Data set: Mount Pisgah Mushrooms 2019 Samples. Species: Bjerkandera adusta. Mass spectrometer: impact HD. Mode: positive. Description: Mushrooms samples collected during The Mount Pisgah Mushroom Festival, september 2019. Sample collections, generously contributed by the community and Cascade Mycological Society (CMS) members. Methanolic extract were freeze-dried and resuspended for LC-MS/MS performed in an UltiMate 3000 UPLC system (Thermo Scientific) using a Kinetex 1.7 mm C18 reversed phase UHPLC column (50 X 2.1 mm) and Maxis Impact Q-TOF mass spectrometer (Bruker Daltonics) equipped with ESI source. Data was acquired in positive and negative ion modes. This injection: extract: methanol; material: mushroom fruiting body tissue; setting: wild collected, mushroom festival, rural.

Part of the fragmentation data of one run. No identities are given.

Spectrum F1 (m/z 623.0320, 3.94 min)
m/z|intensità
125.969|4.1
289.931|4.7
291.929|4.0
331.945|8.5
351.954|5.7
393.963|14.4
413.972|11.4
415.967|10.7
455.983|16.7
457.980|4.6
475.989|16.6
477.987|32.6
540.005|87.5
541.007|9.4
558.013|28.3
623.032|100.0

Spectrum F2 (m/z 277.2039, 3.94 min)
m/z|intensità
67.024|4.9
77.008|5.3
79.025|8.3
81.042|6.4
91.026|15.6
93.043|13.7
95.059|6.0
103.029|5.7
105.044|100.0
106.048|5.7
107.058|18.6
109.076|5.3
119.061|8.7
121.077|6.6
131.062|7.0
133.077|7.5
135.093|26.9
149.109|6.5
176.088|9.0
204.084|11.0
214.072|4.8
250.130|4.8

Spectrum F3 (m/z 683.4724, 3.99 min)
m/z|intensità
239.081|7.0
257.090|4.1
333.162|10.8
351.176|41.6
352.178|10.8
353.221|100.0
354.226|23.6
355.233|3.2
357.192|7.0
369.186|18.4
370.194|3.2
375.206|5.9
387.199|33.5
388.201|5.8
622.028|11.9
681.417|3.7

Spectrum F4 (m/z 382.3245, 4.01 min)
m/z|intensità
114.102|8.3
154.101|2.8
168.118|5.5
170.170|91.2
171.174|10.3
186.130|8.8
224.185|6.4
242.197|86.8
243.200|12.0
382.324|100.0

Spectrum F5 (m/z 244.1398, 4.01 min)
m/z|intensità
68.019|6.5
72.014|15.6
86.032|6.5
96.018|38.0
98.034|10.0
100.013|9.4
114.030|22.7
114.103|25.8
117.031|16.1
128.046|18.3
132.042|100.0
142.100|36.9
146.059|19.1
156.045|9.8
160.076|43.6
170.099|74.1
184.114|7.0
202.126|45.6
203.129|8.7
216.143|44.6
217.146|9.1
244.140|10.0

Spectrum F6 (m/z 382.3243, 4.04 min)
m/z|intensità
100.085|6.9
114.102|4.0
154.101|7.8
168.118|3.2
170.171|89.8
171.174|11.0
172.114|5.4
186.130|4.4
224.185|5.0
242.197|93.3
243.200|13.2
254.198|9.1
312.243|8.6
382.324|100.0

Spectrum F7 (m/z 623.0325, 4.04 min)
m/z|intensità
331.945|8.4
351.953|6.0
393.964|13.9
413.972|11.1
415.966|10.8
455.983|13.1
457.980|3.9
475.989|16.8
477.986|31.1
540.004|80.3
541.007|10.3
558.015|27.0
623.032|100.0

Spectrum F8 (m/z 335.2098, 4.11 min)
m/z|intensità
86.030|1.4
105.043|2.0
128.046|8.5
143.063|1.0
145.026|1.0
147.092|1.0
149.072|1.3
184.115|1.5
192.987|1.3
207.081|2.1
249.183|1.2
263.158|1.0
291.204|1.1
299.176|1.1
317.197|21.3
318.200|4.3
319.179|1.0
319.205|1.1
321.207|1.1
333.166|1.6
333.192|2.4
335.210|100.0

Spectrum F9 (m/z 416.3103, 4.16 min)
m/z|intensità
105.044|66.9
130.099|13.0
135.093|8.3
170.172|19.7
204.158|63.5
205.160|8.8
212.146|10.1
218.174|15.8
247.069|11.8
254.197|14.4
256.212|12.9
258.159|8.3
262.166|21.8
276.184|61.8
277.192|11.5
357.193|15.9
387.196|12.0
396.342|75.0
397.346|12.2
413.334|10.6
414.348|24.8
416.310|100.0

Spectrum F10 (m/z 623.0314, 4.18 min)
m/z|intensità
289.935|3.8
290.914|3.6
331.944|7.4
351.953|5.6
393.964|14.2
413.970|12.7
415.967|11.6
455.983|16.1
475.990|14.1
477.984|29.5
540.004|80.6
541.007|8.7
558.016|24.5
623.032|100.0

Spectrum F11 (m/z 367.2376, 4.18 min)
m/z|intensità
112.086|1.1
140.120|1.4
156.154|2.6
170.172|3.3
195.085|2.0
196.189|10.1
197.193|1.8
211.048|1.3
224.184|1.2
228.181|3.2
229.185|1.0
242.197|4.8
247.069|2.4
249.135|1.4
277.208|1.4
282.149|1.1
295.225|4.0
333.165|2.6
351.178|1.4
365.228|1.1
365.309|20.1
367.237|100.0

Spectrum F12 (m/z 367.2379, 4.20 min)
m/z|intensità
105.044|5.7
154.100|6.9
156.152|7.2
170.171|3.6
196.188|4.3
207.133|4.4
210.167|8.8
225.142|3.0
228.180|100.0
229.184|11.0
277.214|9.1
278.199|3.5
281.094|3.0
295.226|8.6
309.241|5.5
310.248|4.0
351.172|4.0
365.219|4.1
365.308|57.9
367.238|56.8

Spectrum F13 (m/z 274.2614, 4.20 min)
m/z|intensità
70.034|2.5
79.025|0.9
88.047|8.3
89.051|0.7
91.027|1.2
93.043|1.4
102.064|3.4
105.044|1.2
106.060|8.3
107.061|1.2
212.221|1.5
230.232|3.0
256.250|20.7
257.254|2.9
274.262|100.0

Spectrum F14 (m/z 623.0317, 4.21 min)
m/z|intensità
289.931|3.9
331.943|7.1
351.951|7.3
353.946|4.0
393.964|18.0
413.971|10.5
415.966|9.7
455.981|14.1
457.977|3.7
475.989|17.6
477.986|30.4
540.004|83.1
541.007|9.5
558.014|28.2
623.031|100.0

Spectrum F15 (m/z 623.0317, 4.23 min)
m/z|intensità
289.933|4.1
331.943|8.2
351.952|5.6
393.963|15.1
413.970|11.6
415.967|11.1
455.982|17.4
457.979|3.8
475.990|16.1
477.986|30.2
478.981|4.0
540.003|81.8
541.006|10.1
558.014|27.0
623.031|100.0

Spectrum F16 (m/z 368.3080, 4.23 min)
m/z|intensità
154.102|9.9
170.169|4.5
172.113|5.3
210.169|13.9
214.163|3.9
228.180|100.0
229.182|12.1
366.310|4.1

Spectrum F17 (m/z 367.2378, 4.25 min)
m/z|intensità
79.020|1.5
105.045|2.2
145.081|1.2
150.107|2.5
151.052|1.6
154.103|4.0
156.153|2.4
170.167|1.3
210.171|1.2
211.050|2.1
214.163|1.5
228.180|12.2
229.059|1.9
229.185|1.7
245.022|1.3
278.201|1.5
279.195|1.2
349.277|1.5
351.173|1.2
365.223|8.9
365.308|10.6
367.237|100.0

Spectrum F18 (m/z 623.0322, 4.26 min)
m/z|intensità
289.930|5.7
331.943|7.1
351.950|6.3
373.956|4.3
393.964|18.0
413.972|12.2
415.966|11.6
455.983|14.2
457.977|5.5
475.991|16.5
477.985|29.6
478.984|3.8
540.004|85.8
541.006|8.8
558.017|28.0
623.032|100.0

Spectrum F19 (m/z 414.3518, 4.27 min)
m/z|intensità
105.044|26.5
114.102|11.2
123.095|6.3
128.122|8.9
137.073|11.7
170.170|100.0
171.174|10.5
184.187|90.2
185.191|20.0
204.156|10.2
212.146|18.8
242.195|9.2
243.197|5.8
247.066|6.6
258.157|9.9
277.188|5.0
345.208|6.6
355.195|9.8
366.198|5.5
396.337|7.1
412.280|5.1
414.350|8.1

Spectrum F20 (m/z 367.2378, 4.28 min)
m/z|intensità
105.044|39.8
106.047|5.6
107.060|1.5
130.979|1.3
134.074|22.8
148.088|1.6
176.089|4.7
189.022|1.3
195.081|3.7
211.049|3.8
214.164|4.7
218.100|5.3
228.178|6.9
229.059|2.2
234.098|2.3
283.169|6.9
325.180|4.2
349.226|1.8
351.172|1.7
365.216|2.3
365.308|2.4
367.237|100.0

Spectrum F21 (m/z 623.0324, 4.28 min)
m/z|intensità
289.932|4.2
331.944|8.1
351.952|4.5
353.947|4.0
373.956|3.7
393.964|14.8
413.972|8.8
415.967|9.7
455.983|14.7
457.978|3.7
475.991|15.8
477.985|29.7
540.004|77.3
541.007|7.5
558.015|26.1
623.032|100.0

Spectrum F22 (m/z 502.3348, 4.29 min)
m/z|intensità
81.040|3.1
84.052|8.4
105.044|10.5
144.080|100.0
145.081|13.0
155.085|3.1
190.089|26.6
192.083|3.1
211.047|3.3
247.069|4.5
277.201|3.8
293.199|3.1
369.186|3.4
383.204|14.6
384.203|4.2
389.219|3.4
401.215|4.0
499.307|8.0
500.311|6.0

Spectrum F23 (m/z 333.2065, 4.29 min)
m/z|intensità
85.000|5.6
100.085|6.6
103.026|5.1
105.044|100.0
106.047|12.1
114.029|4.9
122.072|4.3
128.047|3.9
134.073|50.4
135.077|5.3
142.101|4.9
148.089|7.2
176.087|16.8
184.115|10.5
218.099|12.5
234.096|6.7
249.181|27.8
291.195|6.2

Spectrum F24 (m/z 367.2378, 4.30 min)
m/z|intensità
95.058|2.0
105.044|10.2
106.047|2.0
121.075|2.0
134.074|2.8
142.139|1.7
151.090|2.3
176.092|2.0
195.047|1.8
198.203|5.1
214.164|16.9
215.165|3.5
228.180|3.1
231.077|2.1
234.102|2.3
247.073|1.7
277.214|3.6
337.191|1.6
365.146|1.6
365.223|12.3
365.302|2.7
367.238|100.0

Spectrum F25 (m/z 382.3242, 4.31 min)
m/z|intensità
100.085|5.2
114.102|10.2
156.154|5.9
170.170|100.0
171.174|9.8
184.187|31.7
185.190|4.4
210.206|8.1
242.197|17.7
382.322|8.1

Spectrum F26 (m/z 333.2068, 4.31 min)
m/z|intensità
95.022|3.8
105.044|100.0
106.050|3.0
107.056|5.1
134.073|55.8
135.061|3.1
148.090|6.5
176.089|11.0
218.102|7.4
249.180|14.3
250.183|5.8
291.192|6.0
331.075|3.5

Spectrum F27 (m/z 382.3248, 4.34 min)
m/z|intensità
154.101|5.5
154.138|3.5
168.118|4.5
170.170|11.3
172.113|3.1
184.188|5.2
186.132|3.8
210.205|35.3
211.209|4.8
224.184|6.6
228.180|3.7
242.196|100.0
243.201|13.5
382.324|6.4

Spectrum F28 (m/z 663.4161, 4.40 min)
m/z|intensità
239.081|4.8
257.091|9.9
277.208|7.9
333.167|12.2
334.170|4.7
335.208|18.4
349.160|7.6
349.224|6.4
350.162|5.5
351.175|89.0
352.177|20.6
353.193|7.4
353.220|7.4
355.180|9.1
357.198|5.3
369.187|100.0
370.186|14.3
371.190|8.1
387.200|10.0
622.027|7.2
661.383|6.7
661.434|5.5

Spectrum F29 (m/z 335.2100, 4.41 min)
m/z|intensità
81.043|5.5
149.071|6.1
173.107|5.5
207.118|5.1
233.131|5.7
289.161|5.2
333.194|23.3
333.240|5.5
335.211|100.0

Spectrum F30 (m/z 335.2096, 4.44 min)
m/z|intensità
84.057|6.1
91.023|5.9
105.043|9.7
117.049|6.7
123.095|6.0
144.034|7.0
167.017|7.0
221.059|6.3
232.191|5.5
276.183|5.8
278.087|6.2
317.193|7.5
319.218|7.0
333.194|18.7
335.209|100.0

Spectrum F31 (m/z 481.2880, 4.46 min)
m/z|intensità
126.031|1.4
140.045|3.0
170.174|2.3
236.101|1.3
276.151|1.3
335.209|1.5
351.177|2.5
353.225|1.3
367.241|1.3
368.244|1.2
372.134|1.5
478.298|1.8
478.353|2.3
478.389|1.6
479.280|3.1
479.347|2.4
481.289|100.0

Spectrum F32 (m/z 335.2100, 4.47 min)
m/z|intensità
161.116|5.4
179.097|7.4
233.106|5.6
317.202|6.1
319.220|10.8
333.188|13.3
335.212|100.0

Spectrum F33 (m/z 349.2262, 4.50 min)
m/z|intensità
103.026|9.0
105.044|80.2
106.048|7.1
184.961|9.2
201.027|5.6
207.972|5.8
209.183|5.9
213.069|5.8
223.056|14.5
229.062|6.3
239.079|7.6
241.062|9.7
243.171|9.3
257.054|7.1
259.072|16.5
294.234|5.8
315.153|8.4
317.203|11.3
333.163|16.3
336.183|7.4
347.240|93.0
349.225|100.0

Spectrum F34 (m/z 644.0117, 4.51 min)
m/z|intensità
333.194|17.1
335.210|100.0
336.213|15.7

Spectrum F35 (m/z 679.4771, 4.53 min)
m/z|intensità
335.210|31.7
336.213|5.9
367.237|100.0
368.241|22.8

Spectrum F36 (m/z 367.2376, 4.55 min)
m/z|intensità
81.042|3.8
105.042|2.7
107.061|3.1
109.077|4.3
123.093|3.9
147.095|3.2
154.105|3.2
159.098|2.8
183.001|3.2
186.127|2.9
203.163|2.9
213.081|2.6
242.197|20.4
268.248|6.5
281.086|2.8
335.203|3.1
349.236|2.8
355.219|2.9
365.222|3.8
365.309|5.5
367.237|100.0

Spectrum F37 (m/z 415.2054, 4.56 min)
m/z|intensità
91.026|3.2
107.059|10.1
119.061|100.0
120.064|8.5
133.043|3.8
135.057|16.5

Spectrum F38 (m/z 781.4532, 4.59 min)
m/z|intensità
367.237|11.7
437.188|100.0
438.192|29.2
439.196|4.8

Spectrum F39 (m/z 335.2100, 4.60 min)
m/z|intensità
81.041|2.4
93.042|2.1
95.057|1.7
105.042|1.9
107.059|2.9
119.062|2.1
123.059|2.0
133.080|2.4
181.037|1.2
195.083|2.9
211.048|1.5
213.065|1.8
241.062|1.4
247.072|3.3
294.228|2.9
317.183|1.2
319.216|1.3
333.133|1.1
333.195|36.1
335.210|100.0

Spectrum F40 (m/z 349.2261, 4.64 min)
m/z|intensità
93.043|4.4
95.057|6.2
105.044|7.0
109.077|4.4
148.989|4.0
153.000|4.0
185.029|4.1
199.089|4.0
211.050|4.6
212.048|5.3
213.064|6.0
219.053|5.0
221.098|6.5
233.074|4.0
235.164|5.0
243.078|6.3
280.118|5.9
307.141|5.9
317.192|4.3
347.143|10.3
347.209|14.8
349.225|100.0

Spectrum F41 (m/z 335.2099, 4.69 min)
m/z|intensità
61.060|5.2
81.041|8.2
107.062|6.1
130.978|4.9
137.035|13.5
140.010|4.9
157.078|7.1
165.070|6.2
173.112|6.4
197.110|5.3
262.135|5.5
333.193|100.0
335.208|99.4

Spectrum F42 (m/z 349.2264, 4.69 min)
m/z|intensità
95.058|3.1
98.949|5.5
138.985|3.4
193.050|3.3
213.041|3.2
217.061|3.2
227.045|6.3
229.062|5.4
233.057|3.8
247.067|4.3
248.077|3.2
315.177|5.1
333.167|8.3
347.208|5.1
349.227|100.0

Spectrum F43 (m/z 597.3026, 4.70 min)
m/z|intensità
95.058|9.2
98.958|4.0
105.046|3.2
123.092|4.0
147.094|3.1
154.990|21.7
163.125|4.0
173.001|5.6
177.146|3.1
245.211|3.9
261.025|5.5
263.223|8.9
264.232|4.6
333.194|3.6
335.210|6.4
337.263|100.0
338.267|22.9
339.267|4.0
349.227|3.5
594.395|4.9
595.365|4.4

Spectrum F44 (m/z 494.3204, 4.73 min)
m/z|intensità
86.068|9.0
104.081|25.0
124.976|9.1
184.055|100.0
185.058|9.2
311.250|7.8
335.209|3.6
476.308|3.9
492.315|4.0
494.320|14.6

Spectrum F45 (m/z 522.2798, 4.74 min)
m/z|intensità
88.012|9.7
95.058|4.8
98.957|7.6
106.025|3.5
121.077|3.2
123.094|3.6
135.095|3.8
154.989|15.5
173.002|10.2
263.223|14.1
337.265|100.0
338.268|27.1
350.259|11.4

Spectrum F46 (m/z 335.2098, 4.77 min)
m/z|intensità
95.059|1.2
135.059|1.4
153.067|38.9
154.071|2.7
177.108|1.4
205.103|20.1
206.105|1.8
221.068|1.2
239.078|1.5
240.084|1.8
257.093|1.4
258.095|1.5
319.218|3.4
333.194|15.6
335.209|100.0

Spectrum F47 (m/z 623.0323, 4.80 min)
m/z|intensità
168.045|7.2
186.057|36.9
187.061|5.0
289.932|6.7
331.944|7.0
337.263|12.8
351.952|4.4
393.964|14.9
413.970|9.9
415.967|9.9
455.982|14.2
457.980|4.2
475.989|15.7
477.986|27.0
540.005|84.3
541.009|8.6
558.016|27.9
621.430|4.2
623.031|100.0

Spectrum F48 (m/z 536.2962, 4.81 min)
m/z|intensità
102.028|81.2
103.033|11.3
121.043|9.4
171.099|6.9
184.053|6.7
195.082|9.3
223.075|66.1
225.092|8.1
235.123|6.6
267.123|7.7
335.210|100.0
336.211|12.6
337.265|58.6
338.266|12.2
349.157|7.9
450.314|8.9
499.296|6.9
533.309|12.0
533.377|70.3
534.329|17.3
534.382|71.7
534.459|10.0

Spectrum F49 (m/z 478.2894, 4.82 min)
m/z|intensità
81.042|3.7
95.058|5.0
109.076|4.6
121.077|3.2
154.989|5.0
173.001|3.9
263.224|4.3
306.267|19.4
337.264|100.0
338.268|26.7
339.268|3.7
475.386|3.4

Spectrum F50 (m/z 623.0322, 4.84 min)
m/z|intensità
331.944|7.5
351.951|4.8
393.963|15.4
413.970|7.8
415.966|9.2
455.983|13.1
457.979|5.1
475.990|14.3
477.986|25.9
540.004|71.2
541.007|7.7
558.015|23.8
623.031|100.0

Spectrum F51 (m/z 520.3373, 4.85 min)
m/z|intensità
86.068|4.4
104.081|22.7
124.975|5.3
184.055|100.0
185.058|6.9
502.325|4.6
520.337|18.9

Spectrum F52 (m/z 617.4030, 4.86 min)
m/z|intensità
204.071|3.0
313.262|2.6
329.952|2.3
331.948|4.1
333.941|2.4
351.953|4.4
353.947|2.8
393.964|4.6
413.970|4.7
415.966|4.5
455.982|5.9
475.989|9.1
477.986|13.4
479.347|2.1
497.356|20.0
498.361|8.3
540.004|33.1
557.380|40.4
558.017|10.1
558.385|13.9
559.379|2.2
617.402|100.0

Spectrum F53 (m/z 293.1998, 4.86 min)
m/z|intensità
81.004|6.8
81.041|10.3
91.027|3.8
93.043|5.0
95.022|16.0
95.058|4.5
105.041|6.0
109.037|4.5
121.041|7.2
121.075|6.5
135.058|2.9
137.073|2.9
145.081|8.3
147.060|3.7
149.074|7.6
151.089|55.1
152.092|5.7
164.097|5.0
165.108|4.7
177.108|3.7
275.189|5.3
293.199|100.0

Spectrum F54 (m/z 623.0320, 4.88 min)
m/z|intensità
289.932|5.6
331.944|6.0
351.951|6.9
373.955|3.9
393.962|16.4
413.969|10.7
415.967|12.4
455.981|15.5
475.989|17.9
477.986|30.7
478.985|4.1
540.004|82.7
541.006|7.8
558.015|26.1
623.031|100.0

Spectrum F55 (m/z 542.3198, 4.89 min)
m/z|intensità
86.065|6.6
104.079|18.2
145.082|5.4
146.960|10.1
184.053|6.8
211.141|4.9
225.094|7.2
291.192|7.1
337.267|9.6
437.201|14.7
455.165|6.1
455.205|6.8
483.243|100.0
484.245|24.4
485.246|5.1
539.308|5.7
540.340|5.9

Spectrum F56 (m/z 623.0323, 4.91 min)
m/z|intensità
289.932|7.5
290.914|4.1
291.927|4.3
329.950|3.9
331.944|10.5
351.952|7.6
391.968|3.6
393.965|18.5
395.963|4.1
413.972|12.2
415.966|12.5
455.983|16.8
457.978|6.5
475.991|17.5
477.986|29.2
540.005|81.0
541.005|9.5
558.014|25.5
559.016|4.0
623.032|100.0

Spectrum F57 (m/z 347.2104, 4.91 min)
m/z|intensità
79.026|4.0
105.042|4.9
135.059|4.8
161.072|3.9
239.079|4.1
343.173|3.7
345.193|3.9
347.209|100.0

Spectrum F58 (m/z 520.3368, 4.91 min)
m/z|intensità
86.067|3.1
104.081|22.6
184.054|100.0
185.058|6.5
337.263|3.9
502.328|4.4
517.384|9.0
518.388|4.8
520.335|15.5

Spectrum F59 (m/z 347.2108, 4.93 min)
m/z|intensità
154.924|30.3
155.065|13.6
160.989|20.0
171.018|14.2
204.069|47.1
295.677|18.0
325.162|22.9
347.209|100.0

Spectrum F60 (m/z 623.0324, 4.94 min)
m/z|intensità
269.925|3.8
287.935|3.6
289.931|4.4
331.944|8.1
351.951|5.6
373.956|4.1
393.964|16.0
413.971|12.2
415.966|11.5
455.982|13.7
457.976|4.4
475.990|16.3
477.986|30.2
540.004|81.4
541.010|9.2
558.016|26.7
621.433|7.8
623.032|100.0
